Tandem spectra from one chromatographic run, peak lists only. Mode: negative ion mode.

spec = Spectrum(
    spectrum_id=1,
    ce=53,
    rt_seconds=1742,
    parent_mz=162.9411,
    mz=[61.9883, 91.9913, 92.9227, 90.9803, 72.9903, 68.9904],
    h=[100, 5, 3, 3, 3, 2]
)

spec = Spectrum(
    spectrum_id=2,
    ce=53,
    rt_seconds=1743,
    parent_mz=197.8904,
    mz=[61.9884, 68.9958, 162.8407, 160.8430, 91.9893, 99.9655],
    h=[100, 19, 14, 13, 9, 6]
)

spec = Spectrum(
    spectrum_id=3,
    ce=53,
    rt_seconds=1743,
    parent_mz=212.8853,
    mz=[120.9006, 61.9883, 184.9035, 150.8414, 127.8337, 108.0843, 58.9659],
    h=[100, 72, 17, 14, 14, 14, 11]
)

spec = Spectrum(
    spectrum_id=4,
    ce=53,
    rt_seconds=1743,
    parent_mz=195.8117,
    mz=[160.8432, 61.9883, 103.9215, 91.9930],
    h=[100, 59, 44, 35]
)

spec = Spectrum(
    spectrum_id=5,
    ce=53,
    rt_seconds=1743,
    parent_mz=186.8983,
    mz=[61.9883, 122.8962, 119.9187, 91.9891, 174.1307, 62.9718],
    h=[100, 27, 8, 7, 7, 6]
)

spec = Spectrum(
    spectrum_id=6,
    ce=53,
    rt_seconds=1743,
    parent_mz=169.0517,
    mz=[122.8958, 61.9884, 91.9916, 76.9703, 85.0300, 111.0830],
    h=[100, 77, 61, 39, 34, 31]
)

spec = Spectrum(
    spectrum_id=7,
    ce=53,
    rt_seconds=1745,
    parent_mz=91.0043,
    mz=[78.6599, 63.7879, 53.3996, 62.5572, 50.8819, 51.8457, 52.7226, 59.6011, 55.0997, 63.9388],
    h=[100, 95, 89, 88, 87, 84, 84, 83, 82, 78]
)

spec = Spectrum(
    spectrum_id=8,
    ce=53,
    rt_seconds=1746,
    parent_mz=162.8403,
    mz=[162.8404, 61.9884, 91.9913, 118.9941, 55.9095],
    h=[100, 57, 3, 2, 1]
)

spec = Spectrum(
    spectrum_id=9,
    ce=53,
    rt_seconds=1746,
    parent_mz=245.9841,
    mz=[61.9883, 68.9958, 91.9220],
    h=[100, 1, 1]
)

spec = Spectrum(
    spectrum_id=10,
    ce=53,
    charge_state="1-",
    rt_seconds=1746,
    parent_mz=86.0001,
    mz=[86.0001, 82.3673, 84.3035, 70.2984],
    h=[100, 5, 5, 5]
)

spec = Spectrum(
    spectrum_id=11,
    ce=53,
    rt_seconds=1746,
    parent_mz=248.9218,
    mz=[99.9270, 61.9884, 228.0894, 91.9931, 115.9220],
    h=[100, 35, 14, 14, 14]
)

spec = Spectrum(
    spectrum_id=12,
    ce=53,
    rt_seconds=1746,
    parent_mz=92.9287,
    mz=[65.0146, 92.9290, 64.0067, 65.9987],
    h=[100, 91, 45, 31]
)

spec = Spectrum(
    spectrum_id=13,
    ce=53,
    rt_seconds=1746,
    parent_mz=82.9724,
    mz=[59.6342, 70.9037, 60.5523, 60.5494],
    h=[100, 95, 93, 84]
)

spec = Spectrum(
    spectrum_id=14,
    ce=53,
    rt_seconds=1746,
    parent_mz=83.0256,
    mz=[83.0255, 67.3282, 51.7491, 55.9065, 70.6319],
    h=[100, 7, 7, 6, 6]
)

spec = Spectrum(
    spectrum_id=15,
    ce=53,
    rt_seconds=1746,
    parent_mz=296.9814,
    mz=[68.9959, 183.0133, 112.9870, 119.0505, 61.9883],
    h=[100, 17, 13, 11, 9]
)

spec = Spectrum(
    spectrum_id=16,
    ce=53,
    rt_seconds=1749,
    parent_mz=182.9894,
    mz=[68.9958, 112.9871],
    h=[100, 29]
)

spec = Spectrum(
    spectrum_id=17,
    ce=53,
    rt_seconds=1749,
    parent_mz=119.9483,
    mz=[61.9883, 91.9906],
    h=[100, 1]
)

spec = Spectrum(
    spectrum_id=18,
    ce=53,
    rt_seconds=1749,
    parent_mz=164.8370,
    mz=[164.8374, 61.9884, 71.0177, 77.0686, 62.0857],
    h=[100, 16, 5, 5, 4]
)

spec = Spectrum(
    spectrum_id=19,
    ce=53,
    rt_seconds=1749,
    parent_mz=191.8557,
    mz=[61.9883, 145.8638, 163.8743, 92.9990, 66.0099, 63.9926, 88.0428, 57.0594],
    h=[100, 44, 29, 5, 5, 4, 3, 3]
)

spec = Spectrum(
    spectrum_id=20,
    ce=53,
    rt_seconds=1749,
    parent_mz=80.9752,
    mz=[67.5953, 73.9140, 54.3954, 62.7641],
    h=[100, 99, 92, 91]
)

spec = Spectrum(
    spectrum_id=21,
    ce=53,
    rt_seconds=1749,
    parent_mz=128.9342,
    mz=[84.9436, 91.9921, 88.0170, 51.0741, 60.0233],
    h=[100, 17, 10, 9, 9]
)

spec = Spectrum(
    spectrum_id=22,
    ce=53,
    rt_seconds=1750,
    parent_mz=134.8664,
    mz=[134.8670, 92.0265, 65.0147, 91.9914, 125.8431, 126.8749],
    h=[100, 44, 21, 13, 9, 9]
)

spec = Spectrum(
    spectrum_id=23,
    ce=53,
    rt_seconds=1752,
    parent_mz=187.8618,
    mz=[61.9883, 141.8693, 159.8799, 187.8622],
    h=[100, 64, 48, 6]
)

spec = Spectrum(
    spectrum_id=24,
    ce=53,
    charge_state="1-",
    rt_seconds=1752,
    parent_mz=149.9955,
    mz=[149.9955, 106.0059, 143.3797, 73.3555, 63.1990, 55.8487],
    h=[100, 76, 28, 21, 19, 18]
)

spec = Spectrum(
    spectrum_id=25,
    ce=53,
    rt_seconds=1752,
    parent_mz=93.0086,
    mz=[93.0104, 65.0146, 64.0069, 65.9985],
    h=[100, 77, 31, 26]
)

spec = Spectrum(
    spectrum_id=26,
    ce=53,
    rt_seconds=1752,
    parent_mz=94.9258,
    mz=[94.9258, 88.3471, 62.8470, 84.4903, 55.3844, 60.2920, 58.7321, 63.7269, 66.6835],
    h=[100, 56, 54, 52, 47, 45, 45, 44, 41]
)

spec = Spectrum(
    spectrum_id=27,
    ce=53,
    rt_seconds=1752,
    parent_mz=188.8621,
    mz=[61.9883, 142.8696, 160.8800, 91.9897, 129.8463, 62.9854],
    h=[100, 29, 16, 13, 9, 9]
)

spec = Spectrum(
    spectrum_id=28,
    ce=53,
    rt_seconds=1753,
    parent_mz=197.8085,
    mz=[61.9883, 68.9958, 162.8402, 189.9521, 160.8437],
    h=[100, 22, 17, 9, 9]
)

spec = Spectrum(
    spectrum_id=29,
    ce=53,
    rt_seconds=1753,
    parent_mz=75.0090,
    mz=[75.0089, 59.3309, 68.4016],
    h=[100, 16, 15]
)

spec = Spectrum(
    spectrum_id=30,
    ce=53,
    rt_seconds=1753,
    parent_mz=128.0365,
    mz=[128.0368, 94.2180, 99.5457, 55.4963, 70.9424, 116.7135, 76.2725, 60.0351, 66.5560, 74.4108],
    h=[100, 48, 47, 44, 44, 41, 41, 39, 38, 38]
)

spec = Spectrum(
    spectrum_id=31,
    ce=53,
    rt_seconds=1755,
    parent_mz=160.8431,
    mz=[160.8434, 91.9929, 89.2214, 53.1635, 74.1378, 50.2561],
    h=[100, 2, 2, 1, 1, 1]
)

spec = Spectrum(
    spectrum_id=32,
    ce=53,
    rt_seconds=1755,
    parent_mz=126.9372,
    mz=[82.9465, 91.9893, 97.9290],
    h=[100, 12, 7]
)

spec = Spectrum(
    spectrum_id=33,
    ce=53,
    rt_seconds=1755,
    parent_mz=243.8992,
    mz=[61.9883, 89.9263, 243.9003, 91.9891, 119.9253, 140.9581, 105.9215, 188.2097, 128.0549],
    h=[100, 3, 3, 2, 2, 2, 2, 2, 2]
)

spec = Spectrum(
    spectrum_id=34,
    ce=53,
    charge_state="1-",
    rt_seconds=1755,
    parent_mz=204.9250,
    mz=[61.9883, 91.9912, 198.9002, 167.0992],
    h=[100, 5, 4, 4]
)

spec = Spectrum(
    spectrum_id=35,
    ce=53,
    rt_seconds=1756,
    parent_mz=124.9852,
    mz=[61.9883, 96.9614, 55.0407, 72.9299],
    h=[100, 7, 5, 4]
)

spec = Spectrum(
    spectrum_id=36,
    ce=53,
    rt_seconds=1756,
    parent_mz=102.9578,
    mz=[61.9884, 88.7685, 82.9864, 80.3501, 73.6154, 71.3554],
    h=[100, 28, 27, 26, 25, 23]
)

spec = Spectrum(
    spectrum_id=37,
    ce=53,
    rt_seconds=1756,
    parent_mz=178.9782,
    mz=[84.9912, 100.1857, 66.7439, 54.7027],
    h=[100, 16, 15, 15]
)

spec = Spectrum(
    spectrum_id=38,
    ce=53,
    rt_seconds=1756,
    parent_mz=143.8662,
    mz=[91.9927, 73.5901, 137.4414, 79.8869, 107.4217, 72.7689, 118.5826, 50.1923],
    h=[100, 56, 53, 52, 52, 48, 47, 39]
)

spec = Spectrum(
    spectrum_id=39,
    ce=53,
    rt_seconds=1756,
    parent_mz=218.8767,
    mz=[61.9883, 154.9486, 68.9959, 91.9884, 136.9670, 71.0415, 66.0095, 97.1105],
    h=[100, 18, 18, 6, 5, 5, 5, 5]
)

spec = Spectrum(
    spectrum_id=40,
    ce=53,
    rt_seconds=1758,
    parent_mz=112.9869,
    mz=[68.9959, 112.9869],
    h=[100, 4]
)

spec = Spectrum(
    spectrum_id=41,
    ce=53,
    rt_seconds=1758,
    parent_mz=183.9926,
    mz=[68.9959, 69.9993, 113.9904, 112.9871, 60.0612],
    h=[100, 55, 21, 11, 2]
)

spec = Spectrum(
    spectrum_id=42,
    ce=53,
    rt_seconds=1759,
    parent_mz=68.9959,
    mz=[60.6950, 58.8744],
    h=[100, 82]
)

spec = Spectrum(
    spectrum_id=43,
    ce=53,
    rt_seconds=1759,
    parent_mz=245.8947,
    mz=[61.9884, 68.9959],
    h=[100, 1]
)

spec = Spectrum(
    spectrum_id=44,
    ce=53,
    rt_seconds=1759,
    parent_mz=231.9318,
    mz=[61.9883, 99.9272, 146.9672, 193.1902, 81.1054, 115.1237, 146.1716, 174.9356, 53.9778],
    h=[100, 10, 3, 2, 2, 2, 2, 2, 2]
)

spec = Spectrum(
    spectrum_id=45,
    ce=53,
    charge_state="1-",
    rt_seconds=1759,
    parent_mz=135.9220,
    mz=[61.9883, 91.9926, 89.3694, 54.7200, 97.4727, 68.1404],
    h=[100, 13, 8, 7, 6, 6]
)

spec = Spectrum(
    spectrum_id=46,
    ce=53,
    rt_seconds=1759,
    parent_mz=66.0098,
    mz=[66.0098, 65.0708],
    h=[100, 1]
)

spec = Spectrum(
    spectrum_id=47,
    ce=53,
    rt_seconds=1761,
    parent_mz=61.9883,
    mz=[61.9883],
    h=[100]
)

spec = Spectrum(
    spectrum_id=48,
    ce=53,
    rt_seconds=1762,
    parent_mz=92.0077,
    mz=[58.3701],
    h=[100]
)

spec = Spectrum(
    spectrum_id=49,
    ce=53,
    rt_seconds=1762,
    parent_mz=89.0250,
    mz=[89.0251, 63.7005, 66.8994],
    h=[100, 10, 9]
)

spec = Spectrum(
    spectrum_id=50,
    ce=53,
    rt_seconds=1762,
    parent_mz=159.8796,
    mz=[61.9882, 141.8691, 159.8800, 84.9922, 157.8579, 49.9996, 64.9781],
    h=[100, 95, 81, 16, 14, 12, 11]
)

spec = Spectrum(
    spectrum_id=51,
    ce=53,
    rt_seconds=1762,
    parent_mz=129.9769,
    mz=[61.9883, 91.9936, 88.0938, 83.9318],
    h=[100, 5, 4, 3]
)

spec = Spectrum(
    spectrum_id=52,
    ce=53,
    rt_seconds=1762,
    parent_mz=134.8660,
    mz=[134.8668, 92.0263, 65.0145, 91.9901, 103.0753, 50.0192, 80.9639],
    h=[100, 39, 14, 13, 9, 8, 8]
)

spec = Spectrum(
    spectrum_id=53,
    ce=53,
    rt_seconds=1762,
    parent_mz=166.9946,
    mz=[68.9958, 91.9912, 102.0296, 84.0762],
    h=[100, 35, 15, 13]
)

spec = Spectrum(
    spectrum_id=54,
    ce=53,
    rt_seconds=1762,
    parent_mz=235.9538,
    mz=[61.9883, 91.9901, 90.1902, 55.9071, 148.6262, 156.2834, 105.3506],
    h=[100, 15, 9, 7, 7, 7, 7]
)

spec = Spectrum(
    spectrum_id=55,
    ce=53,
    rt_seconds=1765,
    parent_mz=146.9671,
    mz=[61.9883],
    h=[100]
)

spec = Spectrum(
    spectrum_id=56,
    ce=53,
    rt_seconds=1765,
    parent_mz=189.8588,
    mz=[61.9883, 143.8665, 161.8771, 189.8590, 91.9908],
    h=[100, 55, 40, 6, 2]
)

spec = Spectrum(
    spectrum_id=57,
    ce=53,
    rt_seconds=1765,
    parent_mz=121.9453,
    mz=[61.9883, 91.9918, 72.1221, 76.5316],
    h=[100, 3, 2, 2]
)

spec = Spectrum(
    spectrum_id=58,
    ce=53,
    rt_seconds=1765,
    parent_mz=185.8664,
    mz=[61.9883, 139.8741, 157.8851, 91.9905, 124.0189, 153.9620],
    h=[100, 73, 35, 22, 11, 11]
)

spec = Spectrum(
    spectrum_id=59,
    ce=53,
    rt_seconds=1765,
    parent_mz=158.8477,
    mz=[158.8485, 68.9961, 91.9906, 85.0828],
    h=[100, 49, 46, 35]
)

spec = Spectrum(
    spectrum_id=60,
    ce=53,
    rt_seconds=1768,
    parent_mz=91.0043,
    mz=[72.8609, 56.3515],
    h=[100, 98]
)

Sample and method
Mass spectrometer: Thermo Q Exactive Orbitrap
Study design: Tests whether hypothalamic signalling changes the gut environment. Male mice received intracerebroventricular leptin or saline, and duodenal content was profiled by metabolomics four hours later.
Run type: pooled QC
Run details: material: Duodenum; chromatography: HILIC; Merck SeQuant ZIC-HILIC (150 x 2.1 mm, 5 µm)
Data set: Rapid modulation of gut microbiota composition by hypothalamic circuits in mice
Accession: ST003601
